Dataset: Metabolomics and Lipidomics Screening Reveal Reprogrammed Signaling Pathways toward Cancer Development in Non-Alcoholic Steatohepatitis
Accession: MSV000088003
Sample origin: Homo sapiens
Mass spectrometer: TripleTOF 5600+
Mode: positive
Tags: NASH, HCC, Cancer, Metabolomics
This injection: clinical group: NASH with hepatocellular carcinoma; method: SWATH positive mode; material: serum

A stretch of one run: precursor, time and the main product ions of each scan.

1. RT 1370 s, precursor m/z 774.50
281.0526,39
297.0831,24
341.0206,29
355.0716,79
356.0721,31
371.1033,100
372.1030,43
373.1010,32
429.0915,41
445.1220,58
446.1208,30
503.1042,31
741.1971,33
743.1891,24

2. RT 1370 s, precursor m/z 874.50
283.2710,11
309.2841,19
851.5322,35
855.5652,100
856.5703,19
859.6018,14
864.4756,14
868.6095,12
869.4695,9
870.5794,14
871.5511,21
872.6134,78
872.6932,9
874.5113,14

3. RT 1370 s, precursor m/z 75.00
51.0202,27
53.0003,21
53.0376,25
55.0529,10
58.0263,8
58.0642,6
59.0482,47
60.0430,100
61.0379,24
67.0508,14
69.0432,41
70.0634,24
72.0440,7
72.0799,12

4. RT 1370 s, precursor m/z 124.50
59.0509,73
60.0461,38
65.0397,80
72.0809,48
73.0649,49
77.0395,81
79.0544,37
91.0552,39
93.0599,49
108.0813,52
109.0119,67
120.0836,32
121.0923,37
122.0970,100

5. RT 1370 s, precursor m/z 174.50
55.0549,30
67.0541,16
69.0707,42
79.0556,15
81.0713,22
93.0703,21
95.0860,17
102.0932,14
107.0866,22
135.1169,48
149.0235,18
153.1277,34
158.1540,100
163.1470,26

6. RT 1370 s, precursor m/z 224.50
67.0547,83
81.0703,88
95.0860,100
121.1013,52
133.1017,54
135.1165,59
137.1315,54
149.0229,72
155.1425,61
161.1310,53
163.1472,72
189.1621,74
205.1579,72
207.1729,92

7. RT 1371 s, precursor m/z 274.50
57.0697,28
67.0539,28
69.0695,31
71.0854,27
81.0696,46
83.0846,26
95.0847,44
97.0998,24
133.1019,24
149.0238,100
155.1423,25
245.2261,51
263.2372,66
270.2807,25

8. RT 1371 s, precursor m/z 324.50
57.0703,15
69.0706,17
71.0859,16
81.0704,22
83.0863,15
95.0865,18
245.2291,37
246.2298,18
263.2393,40
264.2408,28
281.2504,100
282.2526,63
283.2614,17
299.2594,19

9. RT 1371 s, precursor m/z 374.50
149.0256,83
263.2388,37
266.9999,36
280.2645,32
281.2515,56
338.3433,26
355.0717,91
358.2529,100
359.2572,35
360.2483,26
361.2532,37
363.3215,40
368.3196,34
369.3484,27

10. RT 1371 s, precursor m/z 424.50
171.1385,14
387.3300,15
389.3402,36
391.3563,21
401.3424,18
403.3586,43
405.3733,100
406.3760,37
407.3548,43
413.3418,33
415.3573,67
416.3580,15
417.3508,19
419.3545,29

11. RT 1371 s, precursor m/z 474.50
391.3578,23
415.3574,81
416.3605,28
417.3736,14
431.3548,22
433.3683,100
434.3735,37
441.3719,16
449.3650,16
451.3773,25
459.3836,21
467.3765,15
469.3882,50
470.3936,24

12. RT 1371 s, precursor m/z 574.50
263.2402,21
281.2495,100
282.2535,28
299.2608,34
317.2699,38
318.2750,15
339.2534,15
551.3745,18
557.4600,37
558.4669,21
559.4750,20
561.4441,17
563.4311,46
564.4354,20

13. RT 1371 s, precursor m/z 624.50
279.2336,49
557.4597,46
573.4570,44
575.4695,100
576.4720,42
577.4816,37
591.4675,39
593.4785,64
605.4216,94
606.4256,44
607.4384,64
609.4644,54
613.4306,53
615.4648,57

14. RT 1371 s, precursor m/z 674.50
439.2033,8
495.2669,31
496.2734,14
551.3318,35
552.3350,14
607.3928,49
608.3988,19
609.4059,4
651.4552,8
652.4580,5
663.4559,100
664.4597,55
665.4608,19
666.4630,4

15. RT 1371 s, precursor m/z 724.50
495.2675,15
551.3255,19
607.3929,30
663.4507,100
664.4603,43
685.4385,17
701.3961,81
701.5480,20
702.4126,30
703.4114,23
703.5552,15
708.4885,20
719.5356,17
721.4868,18

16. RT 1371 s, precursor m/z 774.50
281.0504,35
297.0833,21
341.0155,25
355.0695,74
356.0692,27
357.0666,22
371.1009,100
372.1028,39
373.0970,28
429.0884,43
445.1175,47
446.1201,24
503.1040,28
741.1895,22

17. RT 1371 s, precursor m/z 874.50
298.9928,20
850.5366,34
851.5335,47
852.6919,20
854.5365,48
855.4612,27
856.5933,68
857.6270,27
858.5796,68
862.5721,51
868.5800,48
869.5875,34
870.5956,62
872.6411,100

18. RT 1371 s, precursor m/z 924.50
131.0683,3
307.2661,9
308.2918,18
310.2887,9
901.5422,15
902.5898,23
911.4534,23
913.6248,15
916.6641,100
922.0104,77

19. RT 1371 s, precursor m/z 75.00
50.0160,7
51.0235,7
53.0029,13
53.0389,19
55.0544,11
58.0665,8
59.0498,30
60.0446,100
61.0401,15
65.0386,8
67.0566,11
69.0441,25
70.0657,11
72.0818,9

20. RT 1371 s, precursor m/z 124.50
59.0492,54
60.0445,34
65.0391,61
72.0812,32
73.0644,50
77.0388,47
79.0543,27
91.0558,44
92.0554,25
93.0592,44
106.0670,28
108.0816,61
109.0107,54
122.0968,100

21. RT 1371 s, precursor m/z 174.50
55.0537,32
67.0537,16
69.0691,41
79.0533,16
81.0694,19
83.0847,16
93.0669,24
95.0844,19
107.0843,18
135.1152,51
149.0224,22
153.1271,32
158.1526,100
163.1466,32

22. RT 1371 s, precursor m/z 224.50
55.0533,47
67.0535,66
81.0698,100
93.0695,49
95.0849,82
119.0851,50
135.1163,63
137.1323,53
149.0219,63
155.1431,58
163.1487,54
189.1642,72
205.1590,61
207.1742,89

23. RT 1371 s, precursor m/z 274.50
57.0698,24
67.0544,29
69.0698,27
71.0853,24
81.0699,43
83.0851,24
95.0851,43
121.1013,24
123.1168,24
149.0238,100
155.1429,29
245.2263,52
263.2369,63
270.2801,28

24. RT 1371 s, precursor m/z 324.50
57.0705,13
69.0699,17
71.0852,14
81.0703,16
83.0857,13
95.0857,18
245.2281,22
246.2295,13
263.2383,38
264.2402,24
281.2497,100
282.2533,52
283.2567,14
299.2578,24

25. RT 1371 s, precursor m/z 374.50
73.0468,30
149.0240,55
267.0004,77
280.2622,29
281.2490,33
322.2763,26
355.0708,100
356.0732,32
357.0700,28
358.2502,50
359.2636,34
363.3023,47
369.3272,28
371.1040,28

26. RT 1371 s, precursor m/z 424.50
389.3435,33
391.3552,19
401.3412,22
403.3584,49
404.3626,18
405.3738,100
406.3773,31
407.3555,38
413.3423,43
415.3593,71
416.3602,19
417.3559,21
419.3542,30
421.3658,18

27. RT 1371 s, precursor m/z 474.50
391.3580,21
415.3576,88
416.3616,31
431.3566,22
433.3685,100
434.3731,43
441.3740,28
449.3615,18
451.3781,25
457.3686,19
459.3819,34
463.3734,21
469.3914,41
470.3954,19

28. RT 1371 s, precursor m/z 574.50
263.2388,20
281.2498,100
282.2538,30
299.2611,32
317.2709,43
318.2751,15
339.2537,17
551.3729,21
557.4595,47
558.4626,24
559.4711,27
561.4074,15
563.4309,57
564.4355,25

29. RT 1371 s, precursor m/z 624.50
557.4594,44
575.4677,96
576.4718,43
591.4592,54
593.4760,68
603.3987,42
605.4194,100
606.4223,46
607.4357,87
609.4550,68
610.1833,44
613.4312,55
615.4567,76
617.4653,41

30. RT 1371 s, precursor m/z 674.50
439.2058,7
495.2657,33
496.2688,10
551.3289,31
552.3325,14
607.3928,39
608.3939,19
609.3971,5
651.4493,10
652.4582,4
653.4738,4
663.4549,100
664.4583,57
665.4626,20
